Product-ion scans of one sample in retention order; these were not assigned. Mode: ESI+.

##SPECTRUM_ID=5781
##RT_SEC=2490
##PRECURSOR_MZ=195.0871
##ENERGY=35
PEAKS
	88.9843,11
	133.0795,11
	137.9708,100
	151.0432,9
	177.1118,11
//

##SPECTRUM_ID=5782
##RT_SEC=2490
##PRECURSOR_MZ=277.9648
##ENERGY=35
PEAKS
	178.2038,6
	221.1037,6
	233.0891,11
	235.2329,100
	236.1797,22
	236.9554,92
	247.1089,4
	248.8648,5
	249.8050,5
	260.1777,39
	261.0486,12
//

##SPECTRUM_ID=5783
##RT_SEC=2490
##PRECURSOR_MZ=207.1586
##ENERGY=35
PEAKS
	89.0134,17
	133.0885,41
	145.0338,24
	151.1061,100
	189.0134,9
//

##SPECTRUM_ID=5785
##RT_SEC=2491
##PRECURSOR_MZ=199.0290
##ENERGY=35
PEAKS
	68.9083,12
	72.0692,4
	81.0016,8
	83.0008,19
	93.0447,7
	95.0890,11
	97.0607,17
	99.9851,8
	106.9887,15
	111.1523,10
	114.1271,4
	121.0989,9
	125.0078,6
	128.1067,5
	157.9073,100
	163.1883,4
//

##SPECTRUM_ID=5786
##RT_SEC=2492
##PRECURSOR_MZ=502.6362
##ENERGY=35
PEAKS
	246.0742,9
	281.1162,25
	347.3692,8
	405.0258,21
	406.8086,11
	418.1490,9
	424.2201,20
	455.9944,7
	456.9382,34
	465.4684,10
	466.1163,10
	473.7043,4
	481.8624,16
	483.9977,100
	484.7762,93
	485.6578,22
	486.7968,10
	488.0032,6
//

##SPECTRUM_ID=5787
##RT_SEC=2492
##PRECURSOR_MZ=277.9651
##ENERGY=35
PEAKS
	183.2339,5
	231.1995,6
	235.0944,100
	236.2590,13
	237.0201,52
	257.0832,6
	259.8709,18
//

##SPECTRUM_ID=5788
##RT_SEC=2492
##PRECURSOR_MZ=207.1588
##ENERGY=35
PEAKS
	89.0334,25
	133.0463,44
	145.0301,22
	151.0122,100
	165.9887,8
	189.1713,11
//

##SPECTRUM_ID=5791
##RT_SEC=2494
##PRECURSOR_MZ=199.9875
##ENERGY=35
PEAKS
	158.8634,100
//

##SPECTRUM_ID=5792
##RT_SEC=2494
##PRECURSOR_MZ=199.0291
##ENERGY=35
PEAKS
	69.0459,12
	72.0780,5
	79.0147,4
	80.9674,10
	83.0166,18
	93.0758,10
	95.0208,8
	97.1180,18
	100.0708,8
	107.0238,10
	111.0817,8
	114.0685,6
	121.1047,14
	128.1121,5
	157.9084,100
	181.0403,8
//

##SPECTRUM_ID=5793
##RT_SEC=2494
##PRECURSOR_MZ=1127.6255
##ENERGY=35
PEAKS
	770.8425,53
	980.9138,100
	992.6383,45
	1042.1279,54
	1051.5713,17
	1081.5612,14
	1084.6309,31
	1091.8088,32
	1100.0374,37
	1109.8207,36
//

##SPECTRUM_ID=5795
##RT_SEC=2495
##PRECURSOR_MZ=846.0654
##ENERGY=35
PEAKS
	671.6636,100
	718.9267,23
	784.3061,26
	798.8589,45
	802.3828,56
	809.9498,44
	827.2988,79
	828.7216,73
//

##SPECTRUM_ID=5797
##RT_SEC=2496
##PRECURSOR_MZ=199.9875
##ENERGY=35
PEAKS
	158.8498,100
//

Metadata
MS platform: LTQ-FT (Thermo Fisher Scientific)
Run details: blank or medium control
Data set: LC-MS analysis of parsley
